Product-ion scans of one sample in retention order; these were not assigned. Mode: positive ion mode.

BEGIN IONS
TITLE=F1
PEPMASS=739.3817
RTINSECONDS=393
739.382 100
494.262 7
135.080 5
210.123 3
493.255 3
173.098 2
265.177 2
325.175 2
136.084 2
550.320 2
341.169 2
285.147 1
551.316 1
295.171 1
500.693 1
209.117 1
191.112 1
326.189 1
END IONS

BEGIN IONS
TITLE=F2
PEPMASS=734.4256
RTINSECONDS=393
493.258 100
135.081 81
209.117 52
549.320 43
265.180 35
494.263 32
325.181 25
550.323 15
136.082 15
173.096 15
326.180 10
718.409 10
266.183 9
191.105 9
210.118 9
327.195 9
717.403 7
307.165 6
END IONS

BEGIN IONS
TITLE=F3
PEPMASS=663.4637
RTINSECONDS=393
663.465 100
269.119 12
277.216 11
389.173 10
135.082 10
165.090 9
602.288 8
233.192 8
601.289 7
241.120 7
257.124 7
255.102 7
390.177 6
121.063 5
163.082 5
END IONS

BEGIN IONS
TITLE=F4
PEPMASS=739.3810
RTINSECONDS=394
739.381 100
550.327 4
147.051 3
135.078 3
136.084 3
241.117 2
551.323 2
210.119 2
149.102 2
736.883 2
493.252 2
494.261 2
209.116 2
325.186 2
265.170 2
737.463 2
END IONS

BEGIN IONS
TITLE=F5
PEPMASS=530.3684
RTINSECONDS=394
530.365 100
265.180 57
491.165 34
315.177 34
427.303 33
135.081 26
121.065 20
233.191 16
428.305 13
147.078 11
133.088 9
429.306 9
131.106 7
309.204 7
93.069 7
427.356 7
277.216 6
235.127 6
END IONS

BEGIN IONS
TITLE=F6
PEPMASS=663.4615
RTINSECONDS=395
663.463 100
269.116 14
389.177 13
135.080 10
149.058 10
233.195 7
645.286 7
601.295 6
377.168 5
136.084 5
150.066 5
407.184 5
615.320 5
165.088 5
478.246 5
121.063 5
173.092 5
175.074 5
END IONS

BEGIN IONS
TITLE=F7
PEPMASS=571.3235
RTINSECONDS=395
571.324 100
135.082 16
553.431 9
136.083 8
137.090 7
285.146 7
569.194 5
191.106 5
105.069 5
183.209 5
491.169 5
121.065 4
471.331 4
554.444 4
569.370 4
227.099 4
569.287 3
133.085 3
END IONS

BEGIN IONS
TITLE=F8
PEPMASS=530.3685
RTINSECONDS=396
265.180 100
135.080 74
530.367 51
427.304 19
121.064 14
309.207 13
253.143 13
315.181 13
173.094 13
131.107 9
266.182 9
161.095 8
107.049 8
233.184 8
191.105 7
428.303 6
133.085 6
165.089 6
END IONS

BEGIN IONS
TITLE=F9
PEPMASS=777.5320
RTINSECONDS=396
777.534 100
135.079 9
773.574 6
255.103 4
549.314 4
241.120 4
END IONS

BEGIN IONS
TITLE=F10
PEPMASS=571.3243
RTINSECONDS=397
571.322 100
135.080 61
285.148 42
569.287 25
553.429 22
173.096 18
136.085 17
286.154 16
551.279 13
191.107 12
325.177 12
177.112 9
308.169 9
133.067 8
105.067 7
305.151 7
266.181 7
309.181 6
END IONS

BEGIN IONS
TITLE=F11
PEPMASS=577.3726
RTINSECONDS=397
309.205 100
135.081 47
575.411 46
173.096 27
575.298 26
310.210 22
253.146 11
136.082 10
191.106 7
209.118 7
577.368 6
175.112 5
311.212 5
147.080 5
107.050 4
574.393 4
235.135 4
172.115 4
END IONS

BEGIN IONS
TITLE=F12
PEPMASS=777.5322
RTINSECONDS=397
777.532 100
265.178 10
135.082 8
774.578 4
173.094 4
773.585 4
269.119 3
274.205 2
210.119 2
775.591 2
309.206 2
158.127 2
209.118 2
489.315 2
133.086 2
239.102 2
286.153 2
END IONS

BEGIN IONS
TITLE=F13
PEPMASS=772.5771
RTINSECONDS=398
772.574 100
157.123 32
265.178 13
215.166 13
135.078 9
115.076 9
755.557 7
286.146 7
542.321 7
389.285 6
173.091 6
769.378 5
309.224 5
756.555 5
541.312 4
196.968 4
216.160 4
375.154 4
END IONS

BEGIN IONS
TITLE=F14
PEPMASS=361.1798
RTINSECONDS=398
241.122 100
133.065 32
121.064 31
253.121 31
105.069 16
361.177 14
242.124 11
119.052 9
227.104 9
106.073 7
359.210 7
151.073 6
136.086 6
135.079 5
122.069 5
242.178 5
134.068 5
254.126 4
END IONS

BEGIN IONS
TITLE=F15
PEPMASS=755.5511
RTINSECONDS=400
226.159 100
157.122 33
215.163 13
752.521 11
751.521 11
227.162 8
753.526 7
273.205 6
115.076 5
265.177 5
331.255 4
158.124 4
241.119 4
233.171 4
135.080 3
147.040 3
117.094 3
389.182 3
END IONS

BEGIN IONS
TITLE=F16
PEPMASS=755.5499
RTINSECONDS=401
157.122 100
226.159 87
215.163 38
751.510 36
752.520 31
175.133 19
273.207 15
227.161 15
755.547 15
158.126 13
753.526 11
387.171 10
241.119 9
233.173 8
389.284 7
99.080 7
159.136 7
331.245 7
END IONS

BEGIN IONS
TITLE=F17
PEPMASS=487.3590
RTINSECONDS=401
487.360 100
265.179 60
135.080 59
209.118 24
266.182 17
263.162 13
485.307 13
101.059 12
136.083 10
383.273 9
107.049 9
227.125 7
384.285 6
121.064 6
373.182 6
111.042 5
299.218 5
271.155 4
END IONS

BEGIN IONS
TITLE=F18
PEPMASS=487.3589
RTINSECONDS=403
487.361 100
135.081 54
209.117 41
265.179 23
263.165 12
266.182 10
271.153 8
221.118 7
136.085 6
373.176 6
173.095 5
203.104 5
107.049 5
191.108 5
485.315 5
203.148 4
105.072 4
149.096 4
END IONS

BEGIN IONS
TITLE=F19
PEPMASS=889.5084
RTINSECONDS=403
209.117 100
221.116 69
265.180 61
173.095 34
135.080 33
485.288 18
187.113 18
210.122 16
889.510 15
665.366 15
175.113 13
266.184 13
445.258 11
429.230 11
222.124 10
147.079 9
203.109 8
486.289 8
END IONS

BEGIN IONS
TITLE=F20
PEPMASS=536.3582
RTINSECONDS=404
209.118 100
135.081 94
265.180 61
221.117 26
266.182 23
223.132 20
210.120 19
173.097 15
175.111 14
107.048 11
136.084 11
149.096 10
263.164 10
445.256 9
191.107 7
309.206 7
161.096 6
174.099 6
END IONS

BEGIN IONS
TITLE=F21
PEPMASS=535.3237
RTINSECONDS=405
535.324 100
135.080 32
265.179 23
209.118 11
173.096 5
266.183 5
221.117 5
309.205 4
175.110 3
210.121 3
532.388 3
136.083 3
213.073 2
223.134 2
131.106 2
169.047 2
107.050 2
197.077 2
END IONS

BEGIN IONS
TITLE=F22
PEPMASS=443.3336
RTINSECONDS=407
443.334 100
209.116 93
135.080 55
221.118 23
149.095 15
175.111 14
210.121 13
265.182 13
223.133 12
107.049 9
173.095 8
145.102 8
227.127 6
136.086 6
224.140 6
211.127 5
191.111 4
147.083 4
END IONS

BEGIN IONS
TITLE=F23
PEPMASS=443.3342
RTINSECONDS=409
443.334 100
209.117 74
135.080 53
221.117 20
223.133 16
210.120 11
149.095 10
263.163 9
161.098 8
203.106 8
277.186 7
343.184 7
191.106 7
265.181 6
173.097 6
426.331 5
205.122 5
175.112 5
END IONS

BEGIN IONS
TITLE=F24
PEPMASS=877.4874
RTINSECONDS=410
265.180 100
135.080 49
269.118 21
209.118 13
389.270 12
266.185 11
407.182 11
136.083 10
389.178 10
263.163 10
241.120 9
653.366 9
175.110 9
390.269 8
223.136 7
107.046 6
131.108 6
391.155 6
END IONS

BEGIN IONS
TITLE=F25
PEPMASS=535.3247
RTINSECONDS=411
535.323 100
265.180 59
135.080 40
266.184 21
209.119 16
309.208 10
532.388 10
173.097 9
107.049 7
533.393 7
223.135 7
253.141 6
210.122 6
221.118 6
310.208 5
175.113 5
191.106 4
254.148 4
END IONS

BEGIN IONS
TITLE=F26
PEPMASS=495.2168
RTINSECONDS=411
492.302 100
493.304 34
495.218 9
491.298 8
135.081 4
375.159 3
169.049 3
267.105 3
241.126 3
135.043 3
257.101 3
136.083 2
227.081 2
237.091 2
389.167 2
380.172 2
269.121 2
END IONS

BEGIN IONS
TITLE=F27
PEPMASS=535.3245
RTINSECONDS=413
535.325 100
265.178 83
135.080 53
209.117 25
266.181 14
532.385 13
173.095 9
309.206 9
136.084 8
533.393 8
263.164 7
223.132 6
147.083 6
310.208 6
221.113 6
131.108 5
210.122 5
253.140 4
END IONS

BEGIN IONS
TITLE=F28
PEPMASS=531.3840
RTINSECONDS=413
531.385 100
265.179 76
135.080 51
173.095 16
266.182 10
309.206 8
514.351 7
209.113 6
310.206 5
131.110 5
107.051 5
274.161 5
235.130 4
253.147 4
277.212 4
301.123 4
175.130 4
529.231 4
END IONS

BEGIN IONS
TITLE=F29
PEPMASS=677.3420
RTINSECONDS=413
677.341 100
191.106 14
485.248 13
621.283 11
486.242 10
173.094 10
274.159 8
131.084 7
177.026 7
233.089 6
622.295 6
535.210 6
548.209 6
371.180 5
END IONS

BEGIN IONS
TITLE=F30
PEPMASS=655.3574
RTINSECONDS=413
173.096 100
135.080 80
581.286 67
221.117 62
191.107 36
209.116 33
98.985 26
211.109 25
341.172 24
361.174 22
582.289 18
371.183 16
174.099 16
210.121 15
222.122 14
155.010 14
147.082 12
161.093 12
END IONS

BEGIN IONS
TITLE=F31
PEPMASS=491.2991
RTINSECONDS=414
491.299 100
265.180 13
135.081 9
266.182 2
169.046 2
379.173 2
209.117 2
107.049 1
131.107 1
153.052 1
489.362 1
241.103 1
488.360 1
173.095 1
154.060 1
257.102 1
230.078 1
136.083 1
END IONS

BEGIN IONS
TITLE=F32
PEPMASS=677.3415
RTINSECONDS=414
677.340 100
621.275 10
233.090 8
135.083 8
583.298 6
270.115 5
227.082 5
467.234 5
547.198 5
174.099 5
622.293 5
674.462 4
END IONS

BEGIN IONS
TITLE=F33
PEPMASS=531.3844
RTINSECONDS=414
531.385 100
265.180 89
135.080 75
173.095 15
309.205 13
266.185 12
253.143 8
233.192 7
513.335 7
277.215 6
136.083 6
191.107 6
174.101 6
401.215 5
310.205 5
397.238 5
107.051 5
175.116 5
END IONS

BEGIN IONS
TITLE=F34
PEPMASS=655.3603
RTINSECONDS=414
173.096 100
135.081 74
221.118 65
98.984 57
581.285 55
582.289 34
191.107 29
209.118 29
371.184 23
211.110 17
341.175 17
222.121 17
174.098 16
155.048 16
155.013 15
361.178 14
641.484 12
210.123 11
END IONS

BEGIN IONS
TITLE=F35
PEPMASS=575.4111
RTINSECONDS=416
575.413 100
173.098 11
135.078 10
133.062 9
209.117 8
309.207 8
275.159 6
274.158 5
END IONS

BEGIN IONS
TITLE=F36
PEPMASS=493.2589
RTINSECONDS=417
491.298 100
135.080 50
493.255 19
107.050 14
136.082 12
265.181 12
266.182 11
491.359 7
173.097 6
153.052 6
121.063 6
325.178 5
137.085 5
379.171 5
417.219 4
267.179 4
111.041 4
149.058 4
END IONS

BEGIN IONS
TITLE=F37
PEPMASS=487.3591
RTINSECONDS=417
487.360 100
265.180 71
135.080 49
266.181 16
209.118 9
107.049 9
173.097 3
357.193 3
131.108 3
241.105 3
455.718 3
277.211 3
136.084 3
175.109 2
169.049 2
267.097 2
485.231 2
149.060 2
END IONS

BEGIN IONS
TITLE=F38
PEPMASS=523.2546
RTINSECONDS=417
523.254 100
269.116 4
149.059 3
327.202 3
135.080 2
509.408 2
322.172 2
255.103 2
133.060 2
254.088 2
521.319 2
147.044 2
226.095 2
121.067 2
389.166 1
323.177 1
173.097 1
241.124 1
END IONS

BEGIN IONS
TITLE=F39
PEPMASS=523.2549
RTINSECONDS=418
523.255 100
509.399 5
135.080 2
149.059 2
269.115 2
255.104 2
241.089 2
322.181 1
521.299 1
323.177 1
521.328 1
256.073 1
283.171 1
235.115 1
END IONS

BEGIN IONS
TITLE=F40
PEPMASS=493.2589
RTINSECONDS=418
491.299 100
135.080 31
265.179 23
136.084 14
266.183 12
493.258 9
209.113 8
355.194 8
267.188 7
173.095 7
455.197 6
338.183 6
107.048 5
479.364 5
379.176 5
418.245 5
325.179 5
257.099 5
END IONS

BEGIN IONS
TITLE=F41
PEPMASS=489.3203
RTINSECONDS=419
265.180 100
135.081 45
487.358 39
266.183 15
136.085 10
209.118 9
191.109 6
486.342 6
207.081 5
107.049 5
379.175 4
173.097 4
253.119 3
355.186 3
210.120 3
149.057 3
161.095 3
131.104 3
END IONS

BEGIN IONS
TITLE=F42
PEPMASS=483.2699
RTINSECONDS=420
149.023 100
483.271 60
415.138 24
150.028 19
297.039 16
283.173 15
231.099 13
199.077 12
466.378 12
217.086 10
465.379 9
401.126 9
416.140 8
481.234 8
269.045 8
298.041 8
136.069 7
317.174 6
END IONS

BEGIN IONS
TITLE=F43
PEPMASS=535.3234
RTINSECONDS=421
535.325 100
209.117 66
135.080 58
149.057 23
210.118 20
265.179 16
175.111 16
221.116 15
263.165 13
532.388 12
173.095 10
107.048 9
136.085 8
223.132 7
309.205 7
213.072 7
121.063 6
465.269 6
END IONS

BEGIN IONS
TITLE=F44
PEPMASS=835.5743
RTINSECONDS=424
835.576 100
297.181 30
298.186 12
832.384 9
409.254 7
265.179 7
404.152 7
832.621 6
172.114 6
147.081 6
512.315 5
355.278 4
END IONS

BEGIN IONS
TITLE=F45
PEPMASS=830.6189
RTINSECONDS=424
830.620 100
297.178 21
157.118 11
168.102 10
403.239 9
265.181 8
266.177 8
298.182 7
656.405 7
135.081 7
657.404 6
828.314 6
169.099 5
END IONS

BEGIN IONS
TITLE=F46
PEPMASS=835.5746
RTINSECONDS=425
835.577 100
832.613 11
403.247 11
297.177 10
831.618 7
158.125 7
135.084 6
833.627 6
355.281 5
298.185 4
403.151 3
833.375 3
END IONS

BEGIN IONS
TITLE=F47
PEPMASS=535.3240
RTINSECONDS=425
535.324 100
532.388 31
135.079 13
209.117 12
533.389 11
191.104 6
265.177 5
210.087 5
169.045 4
267.107 4
175.077 3
173.104 3
165.058 3
145.063 3
210.119 3
279.102 3
END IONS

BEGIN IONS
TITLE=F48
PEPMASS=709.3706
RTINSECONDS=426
709.371 100
707.488 29
135.079 8
136.083 6
325.184 4
137.085 4
570.289 3
403.243 3
404.256 3
241.120 3
594.358 3
420.230 2
384.070 2
173.101 2
421.231 2
253.137 2
END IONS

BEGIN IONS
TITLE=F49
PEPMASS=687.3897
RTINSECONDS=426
135.081 100
419.222 39
593.349 19
420.225 12
594.349 10
173.095 8
107.049 8
136.084 7
309.205 5
325.181 4
191.105 4
421.225 4
457.238 4
253.143 4
595.348 4
310.206 3
137.087 3
327.197 3
END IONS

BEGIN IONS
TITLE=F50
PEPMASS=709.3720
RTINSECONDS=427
709.371 100
707.490 10
135.080 5
107.049 2
420.230 2
136.085 2
291.155 1
173.096 1
419.225 1
421.226 1
363.663 1
108.055 1
183.087 1
706.364 1
255.232 1
274.154 1
234.093 1
594.343 1
END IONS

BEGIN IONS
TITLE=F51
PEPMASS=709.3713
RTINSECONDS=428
709.370 100
707.491 9
135.080 9
136.083 4
419.217 2
291.153 2
420.225 2
594.352 2
425.211 1
191.106 1
183.100 1
689.394 1
159.080 1
107.048 1
435.251 1
174.102 1
595.353 1
325.181 1
END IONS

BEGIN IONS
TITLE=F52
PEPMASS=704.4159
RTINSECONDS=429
135.080 100
419.222 37
593.346 35
136.082 10
594.354 9
325.178 8
173.095 8
702.533 8
309.208 8
191.106 8
420.227 7
107.049 7
688.391 6
687.382 6
241.124 5
595.349 4
174.098 4
704.407 4
END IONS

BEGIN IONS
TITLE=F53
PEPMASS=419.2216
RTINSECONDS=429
239.150 100
133.085 32
177.113 16
195.121 9
240.150 9
417.172 9
175.113 7
259.149 7
213.077 6
217.035 6
134.084 5
151.093 5
129.018 4
419.220 4
135.080 3
141.053 3
221.127 3
139.002 3
END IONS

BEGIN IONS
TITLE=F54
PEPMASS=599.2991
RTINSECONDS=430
135.081 100
325.180 46
505.257 43
107.049 42
599.299 42
285.148 31
173.096 28
133.065 27
597.278 22
147.082 21
241.122 20
209.117 19
506.258 19
191.108 16
136.084 15
315.157 13
121.065 13
326.182 12
END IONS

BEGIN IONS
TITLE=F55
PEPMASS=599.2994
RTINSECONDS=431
135.080 100
173.096 42
505.255 39
147.079 33
599.297 31
325.180 28
107.049 22
133.064 18
241.121 16
285.148 16
326.183 13
597.281 13
355.195 12
136.085 11
191.107 11
286.154 10
597.444 9
105.070 9
END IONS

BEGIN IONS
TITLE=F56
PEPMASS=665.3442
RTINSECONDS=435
665.343 100
135.080 12
173.096 9
136.082 6
107.048 4
493.261 4
551.316 2
663.412 2
377.172 2
662.343 2
535.311 2
309.207 2
663.463 2
269.111 2
421.229 2
174.096 2
663.308 2
161.068 2
END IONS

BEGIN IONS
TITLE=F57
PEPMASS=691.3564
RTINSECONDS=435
691.357 100
135.080 21
420.218 13
655.382 8
459.272 8
173.096 7
136.084 6
656.380 5
347.192 5
213.107 4
309.204 4
689.442 3
331.184 3
419.221 3
403.203 3
594.349 3
149.057 3
267.097 3
END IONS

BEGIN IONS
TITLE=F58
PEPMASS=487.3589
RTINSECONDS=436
487.358 100
135.085 10
254.099 8
484.275 8
265.180 7
173.096 5
485.271 5
END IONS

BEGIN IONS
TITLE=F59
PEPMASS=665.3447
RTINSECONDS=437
665.344 100
135.080 14
173.096 5
663.463 4
136.088 4
663.296 4
209.117 3
325.187 3
551.322 3
517.239 3
421.241 3
309.201 2
265.122 2
401.204 2
327.187 2
107.047 2
END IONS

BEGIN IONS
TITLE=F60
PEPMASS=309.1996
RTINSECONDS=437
309.200 100
156.138 15
123.025 9
162.133 7
149.021 6
105.071 6
307.162 6
128.141 5
END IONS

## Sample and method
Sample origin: Cyanobacteria
Instrument: maXis
Study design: A library of fractions from cyanobacterial collections was profiled by LC-MS/MS for natural product discovery on plates 32, 33 and 34. Runs are fractions of different collections plus solvent blanks; no experimental groups are compared.
Title: Cyanobacteria Plate 32 33 34
MassIVE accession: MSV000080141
